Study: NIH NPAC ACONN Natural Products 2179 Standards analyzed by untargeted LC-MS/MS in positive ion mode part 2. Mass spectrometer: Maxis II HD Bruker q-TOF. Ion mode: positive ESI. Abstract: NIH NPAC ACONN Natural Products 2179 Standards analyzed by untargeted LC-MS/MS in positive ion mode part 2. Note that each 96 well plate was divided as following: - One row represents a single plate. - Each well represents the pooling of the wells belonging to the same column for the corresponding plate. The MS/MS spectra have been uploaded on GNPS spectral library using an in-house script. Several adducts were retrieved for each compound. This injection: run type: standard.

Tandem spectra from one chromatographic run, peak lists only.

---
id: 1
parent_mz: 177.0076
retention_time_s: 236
mzs: [76.995, 77.983, 86.001, 86.999, 87.998, 90.983, 95.008, 96.008, 96.996, 104.013, 105.011, 107.119, 108.996, 116.005, 117.003, 119.051, 125.013, 126.007, 127.007, 146.004, 147.007, 158.993]
intensities: [6, 4, 33, 14, 15, 3, 100, 30, 5, 64, 17, 3, 15, 33, 23, 7, 12, 6, 5, 7, 17, 4]

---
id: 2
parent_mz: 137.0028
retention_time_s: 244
mzs: [69.984, 74.937, 77.986, 86.003, 86.993, 95.010, 96.001, 97.002, 104.016, 116.006, 120.964]
intensities: [24, 15, 47, 33, 100, 87, 84, 30, 27, 39, 20]

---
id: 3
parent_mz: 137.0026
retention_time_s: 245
mzs: [77.985, 79.021, 86.002, 86.114, 86.993, 87.932, 87.999, 95.009, 95.086, 95.999, 97.006, 104.012, 108.009, 108.958, 116.007, 119.923, 125.011]
intensities: [25, 16, 12, 9, 100, 11, 18, 100, 15, 46, 25, 45, 13, 10, 20, 11, 22]

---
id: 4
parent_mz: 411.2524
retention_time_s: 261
mzs: [81.068, 93.070, 105.070, 107.085, 109.101, 119.085, 121.100, 131.086, 133.099, 143.087, 145.102, 147.117, 148.123, 159.119, 161.134, 173.132, 199.147, 227.183, 255.210, 301.218, 323.201, 411.252]
intensities: [4, 5, 9, 5, 5, 8, 3, 3, 3, 3, 8, 12, 3, 5, 7, 4, 4, 2, 15, 5, 11, 100]

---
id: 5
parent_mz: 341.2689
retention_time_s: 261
mzs: [79.020, 91.056, 93.067, 105.069, 117.069, 132.097, 133.104, 141.069, 145.105, 147.122, 155.106, 156.086, 157.099, 163.102, 185.134, 194.111, 239.184, 270.086, 282.140, 285.195, 301.214, 341.268]
intensities: [9, 12, 8, 10, 13, 12, 18, 10, 7, 10, 6, 6, 6, 7, 10, 10, 7, 11, 8, 12, 40, 100]

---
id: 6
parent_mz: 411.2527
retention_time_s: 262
mzs: [91.053, 93.069, 105.070, 107.090, 119.086, 121.106, 142.076, 142.993, 144.090, 145.102, 147.117, 149.132, 157.102, 158.993, 159.115, 161.136, 199.153, 214.169, 255.216, 341.211, 371.220, 411.250]
intensities: [10, 18, 19, 18, 41, 16, 12, 9, 12, 44, 59, 13, 22, 9, 14, 13, 11, 11, 13, 12, 10, 100]

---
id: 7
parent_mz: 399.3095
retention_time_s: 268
mzs: [79.020, 80.019, 81.011, 126.973, 143.093, 152.003, 169.958, 197.763, 213.017, 220.881, 237.181, 252.972, 285.941, 286.072, 290.084, 293.086, 306.906, 348.147, 381.317, 399.310]
intensities: [21, 1, 1, 1, 1, 1, 1, 1, 1, 1, 1, 1, 1, 1, 1, 1, 1, 1, 1, 100]

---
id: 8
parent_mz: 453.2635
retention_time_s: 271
mzs: [93.082, 109.101, 119.086, 131.087, 133.101, 145.102, 148.087, 149.097, 157.099, 159.118, 161.094, 161.134, 171.117, 197.135, 211.149, 253.197, 271.207, 281.198, 313.212, 353.212, 354.215, 453.263]
intensities: [4, 5, 7, 4, 11, 10, 5, 14, 4, 4, 4, 6, 7, 6, 8, 39, 8, 4, 7, 20, 5, 100]

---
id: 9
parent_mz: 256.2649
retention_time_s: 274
mzs: [72.042, 77.008, 88.077, 91.055, 115.962, 118.968, 137.905, 137.930, 149.945, 158.167, 160.942, 166.964, 168.982, 172.916, 174.819, 175.884, 176.977, 182.979, 192.922, 237.227, 246.905, 256.265]
intensities: [9, 10, 8, 9, 9, 10, 9, 7, 10, 7, 7, 7, 11, 6, 17, 7, 6, 6, 6, 6, 7, 100]

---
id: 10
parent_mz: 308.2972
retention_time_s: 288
mzs: [72.044, 81.029, 81.069, 87.068, 96.089, 96.942, 100.077, 114.084, 118.974, 142.124, 154.119, 165.163, 187.875, 198.186, 212.199, 214.879, 218.872, 224.200, 232.889, 236.833, 240.226, 308.297]
intensities: [100, 17, 15, 9, 10, 13, 9, 10, 10, 11, 9, 10, 10, 11, 16, 8, 13, 13, 13, 9, 12, 66]

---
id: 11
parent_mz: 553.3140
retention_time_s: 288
mzs: [79.019, 91.054, 169.050, 175.014, 223.062, 225.044, 234.874, 251.048, 252.052, 269.059, 299.060, 307.110, 308.116, 355.073, 363.173, 364.176, 365.176, 419.237, 420.238, 475.300, 476.301, 497.303]
intensities: [5, 6, 2, 4, 3, 11, 2, 79, 6, 4, 4, 54, 7, 9, 100, 14, 3, 72, 13, 33, 8, 2]

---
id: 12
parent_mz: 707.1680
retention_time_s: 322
mzs: [73.047, 140.061, 209.047, 225.061, 226.045, 227.038, 228.036, 282.057, 286.014, 287.020, 299.060, 301.063, 302.058, 355.076, 356.069, 357.069, 362.029, 371.168, 373.101, 433.090, 707.173]
intensities: [1, 1, 1, 1, 1, 1, 1, 1, 1, 1, 1, 2, 1, 1, 1, 1, 1, 1, 1, 1, 100]

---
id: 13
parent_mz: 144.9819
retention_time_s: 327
mzs: [121.890, 121.966, 123.968, 131.959]
intensities: [4, 100, 20, 18]

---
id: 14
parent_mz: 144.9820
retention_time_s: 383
mzs: [80.940, 90.935, 98.948, 121.967, 123.964, 131.961]
intensities: [5, 5, 12, 100, 11, 40]

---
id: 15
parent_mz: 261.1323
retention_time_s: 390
mzs: [82.945, 91.056, 92.948, 95.955, 102.966, 105.072, 107.086, 115.962, 122.922, 154.946, 166.956, 169.083, 170.994, 173.995, 174.963, 189.011, 189.101, 206.113, 210.882, 225.876, 228.892, 261.131]
intensities: [6, 6, 11, 7, 6, 6, 4, 8, 5, 4, 5, 10, 17, 5, 5, 12, 5, 5, 7, 6, 16, 100]

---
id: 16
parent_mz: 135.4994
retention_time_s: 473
mzs: [71.007, 71.928, 72.936, 76.998, 77.987, 84.946, 86.002, 86.992, 88.915, 90.948, 95.009, 96.001, 100.942, 104.013, 108.914, 108.958, 116.902, 117.909, 117.975, 121.918, 123.942, 130.965]
intensities: [13, 17, 27, 15, 30, 11, 37, 28, 10, 100, 65, 17, 39, 55, 15, 30, 11, 10, 16, 10, 13, 11]

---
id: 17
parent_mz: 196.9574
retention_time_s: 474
mzs: [71.952, 78.997, 79.019, 89.941, 90.948, 101.950, 116.977, 119.916, 120.939, 121.909, 121.947, 126.979, 134.956, 137.972, 139.923, 140.911, 150.951, 152.967, 155.932, 155.980, 179.939, 190.959]
intensities: [9, 9, 18, 9, 20, 20, 8, 9, 9, 8, 8, 16, 100, 10, 8, 10, 17, 56, 9, 11, 11, 7]

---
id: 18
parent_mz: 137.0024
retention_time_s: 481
mzs: [76.996, 77.987, 80.014, 86.003, 86.993, 87.930, 87.977, 87.997, 95.009, 95.999, 97.005, 99.005, 104.014, 105.001, 107.001, 108.010, 116.006, 116.997, 120.962, 125.011]
intensities: [7, 27, 5, 26, 82, 2, 2, 9, 100, 81, 9, 5, 62, 3, 2, 13, 14, 4, 2, 10]

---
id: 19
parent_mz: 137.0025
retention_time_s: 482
mzs: [76.999, 77.989, 78.992, 86.003, 86.993, 87.075, 87.994, 89.001, 94.973, 95.009, 95.112, 95.999, 97.003, 98.988, 99.002, 102.951, 104.015, 107.991, 108.013, 116.006, 118.946, 125.010]
intensities: [4, 20, 3, 33, 78, 2, 7, 2, 3, 100, 2, 65, 9, 2, 6, 2, 51, 5, 8, 22, 3, 6]

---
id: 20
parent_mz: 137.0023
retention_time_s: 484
mzs: [76.999, 77.987, 80.013, 86.003, 86.992, 87.073, 87.929, 95.009, 95.978, 95.998, 97.003, 97.997, 101.996, 102.025, 102.955, 104.015, 105.007, 107.003, 109.986, 116.006, 116.028, 125.011]
intensities: [2, 24, 2, 39, 89, 4, 9, 100, 3, 78, 6, 4, 3, 2, 3, 42, 10, 6, 3, 17, 2, 13]

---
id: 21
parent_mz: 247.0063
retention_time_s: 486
mzs: [79.020, 90.902, 108.913, 118.908, 125.001, 140.996, 141.018, 143.011, 143.983, 146.918, 153.894, 159.007, 168.918, 168.993, 171.905, 171.977, 173.903, 185.964, 186.929, 187.002, 189.916, 204.938]
intensities: [4, 14, 6, 3, 15, 28, 3, 41, 36, 3, 23, 100, 19, 24, 41, 3, 5, 3, 55, 64, 16, 8]

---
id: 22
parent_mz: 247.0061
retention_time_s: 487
mzs: [90.903, 99.004, 108.913, 124.977, 125.001, 125.973, 140.997, 143.013, 143.983, 153.894, 155.895, 159.007, 166.997, 168.918, 168.991, 171.905, 171.981, 172.903, 186.927, 187.002, 189.918, 204.939]
intensities: [11, 7, 7, 4, 38, 9, 31, 52, 36, 22, 4, 90, 6, 31, 36, 38, 6, 5, 55, 100, 14, 7]

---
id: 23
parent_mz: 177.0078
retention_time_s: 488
mzs: [76.997, 79.021, 86.002, 86.998, 87.997, 95.009, 96.005, 97.004, 99.989, 104.014, 105.009, 108.003, 108.994, 110.984, 116.006, 117.003, 118.000, 125.012, 126.009, 146.006, 147.006, 174.980]
intensities: [6, 5, 22, 9, 8, 100, 31, 10, 2, 47, 7, 2, 7, 3, 23, 18, 11, 8, 10, 9, 16, 4]

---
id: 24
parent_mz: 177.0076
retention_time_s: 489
mzs: [76.998, 86.004, 86.998, 87.990, 95.008, 96.006, 97.003, 104.015, 105.014, 106.009, 107.000, 108.993, 116.006, 117.004, 118.000, 125.011, 126.010, 146.010, 147.008]
intensities: [7, 33, 13, 6, 100, 26, 10, 36, 8, 5, 3, 5, 24, 15, 14, 11, 10, 6, 6]

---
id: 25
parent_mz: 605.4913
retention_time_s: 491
mzs: [123.992, 137.925, 152.948, 155.935, 170.956, 173.947, 188.971, 245.936, 247.932, 299.929, 320.929, 433.932, 453.946, 489.490, 536.485, 545.489, 545.985, 546.490, 565.972, 566.481, 575.498, 575.992]
intensities: [11, 9, 83, 41, 100, 13, 10, 10, 14, 6, 6, 7, 10, 8, 26, 99, 34, 7, 9, 9, 27, 15]

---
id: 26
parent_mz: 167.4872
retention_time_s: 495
mzs: [70.957, 79.020, 90.948, 97.007, 100.000, 101.998, 108.017, 108.956, 109.006, 111.006, 114.990, 116.909, 120.939, 123.992, 134.921, 134.956, 135.930, 138.018, 138.951, 150.951, 152.932, 152.968]
intensities: [15, 41, 20, 13, 31, 57, 44, 14, 36, 26, 14, 14, 12, 31, 56, 100, 13, 13, 16, 17, 36, 67]

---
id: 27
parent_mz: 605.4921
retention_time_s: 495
mzs: [137.920, 150.949, 152.947, 155.933, 168.961, 170.958, 173.945, 188.968, 189.962, 247.933, 249.009, 453.951, 489.481, 536.491, 545.489, 545.994, 546.491, 565.967, 566.488, 566.988, 575.488, 576.006]
intensities: [8, 6, 50, 19, 10, 80, 7, 15, 6, 19, 5, 9, 5, 8, 100, 20, 8, 18, 8, 8, 7, 7]

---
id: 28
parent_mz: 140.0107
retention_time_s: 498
mzs: [78.011, 78.997, 79.022, 80.992, 94.978, 96.970, 97.008, 99.005, 100.006, 104.971, 107.983, 116.967, 117.018, 119.016, 119.908, 120.012, 122.984, 124.964, 125.002, 125.974, 127.985, 128.932]
intensities: [5, 20, 5, 24, 4, 5, 100, 54, 6, 6, 5, 3, 6, 7, 4, 8, 11, 40, 4, 12, 5, 6]

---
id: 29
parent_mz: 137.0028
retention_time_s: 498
mzs: [73.981, 74.012, 76.997, 77.987, 78.994, 86.002, 86.992, 87.047, 95.009, 95.999, 96.983, 97.005, 100.955, 101.011, 103.994, 104.014, 107.000, 115.988, 116.006, 116.995, 118.994, 129.008]
intensities: [5, 4, 6, 19, 6, 11, 61, 5, 100, 51, 3, 14, 3, 4, 5, 36, 5, 3, 16, 4, 4, 3]

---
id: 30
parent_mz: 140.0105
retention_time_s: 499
mzs: [78.013, 78.996, 79.022, 80.992, 88.993, 90.986, 92.992, 95.990, 97.006, 99.005, 101.996, 105.016, 106.953, 106.975, 109.979, 116.968, 118.001, 118.985, 122.984, 124.966, 125.001, 125.969]
intensities: [8, 72, 11, 19, 5, 14, 3, 11, 76, 100, 9, 8, 9, 5, 6, 12, 6, 5, 6, 42, 4, 7]

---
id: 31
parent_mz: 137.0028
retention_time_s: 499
mzs: [74.975, 76.985, 77.884, 77.985, 78.013, 86.002, 86.994, 87.996, 95.009, 95.970, 95.998, 97.010, 99.004, 104.014, 105.006, 107.002, 116.005, 117.000, 118.001, 120.962, 120.980, 125.013]
intensities: [4, 5, 4, 24, 9, 37, 100, 9, 77, 8, 51, 4, 15, 45, 7, 7, 10, 10, 6, 4, 4, 12]

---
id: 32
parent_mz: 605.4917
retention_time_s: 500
mzs: [95.011, 123.992, 137.923, 150.952, 152.947, 153.947, 155.934, 168.965, 170.957, 173.946, 188.967, 247.928, 319.952, 321.929, 342.914, 536.498, 545.490, 545.988, 546.493, 566.487, 575.487, 575.983]
intensities: [6, 8, 8, 6, 48, 4, 16, 5, 71, 9, 16, 8, 4, 8, 5, 7, 100, 15, 7, 13, 16, 4]

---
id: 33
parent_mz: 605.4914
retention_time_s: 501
mzs: [137.923, 152.947, 153.940, 154.946, 155.933, 155.981, 168.962, 170.958, 171.958, 188.968, 247.935, 433.958, 451.958, 527.479, 545.488, 545.986, 546.497, 565.978, 566.490, 566.965, 575.491, 575.999]
intensities: [12, 38, 9, 7, 12, 5, 9, 68, 11, 17, 12, 4, 5, 6, 100, 23, 4, 5, 6, 7, 14, 4]

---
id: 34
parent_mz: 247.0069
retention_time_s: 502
mzs: [80.992, 90.902, 108.911, 125.002, 125.971, 140.997, 143.012, 143.960, 143.983, 153.893, 157.014, 159.007, 168.919, 168.961, 168.992, 171.905, 171.979, 186.928, 187.002, 188.005, 189.913, 204.941]
intensities: [6, 9, 7, 44, 11, 18, 48, 13, 54, 12, 7, 100, 18, 5, 53, 39, 7, 46, 60, 8, 18, 10]

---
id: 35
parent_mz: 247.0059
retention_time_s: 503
mzs: [78.996, 90.905, 108.915, 125.000, 125.973, 126.928, 134.921, 140.996, 143.012, 143.984, 153.895, 157.011, 159.008, 168.917, 168.993, 171.905, 177.022, 186.929, 187.001, 188.924, 189.914, 204.942]
intensities: [5, 12, 8, 25, 13, 5, 4, 15, 45, 17, 22, 5, 100, 20, 39, 29, 4, 44, 66, 4, 17, 4]

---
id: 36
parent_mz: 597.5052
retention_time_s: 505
mzs: [135.983, 137.918, 150.966, 154.987, 170.959, 246.925, 247.930, 271.924, 386.812, 409.932, 456.309, 460.490, 472.486, 481.067, 498.496, 507.494, 519.494, 519.659, 528.500, 528.993, 544.833, 565.985]
intensities: [7, 7, 7, 10, 16, 7, 8, 7, 9, 7, 9, 13, 7, 7, 13, 7, 28, 9, 100, 33, 7, 11]

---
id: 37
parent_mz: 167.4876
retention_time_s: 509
mzs: [70.957, 78.013, 78.996, 90.948, 97.008, 100.000, 101.997, 102.997, 104.021, 108.016, 109.008, 111.005, 116.910, 120.940, 120.981, 133.979, 134.924, 134.956, 138.020, 138.990, 152.932, 152.965]
intensities: [7, 10, 11, 23, 30, 44, 100, 9, 9, 15, 28, 17, 9, 9, 9, 7, 14, 66, 14, 8, 12, 15]
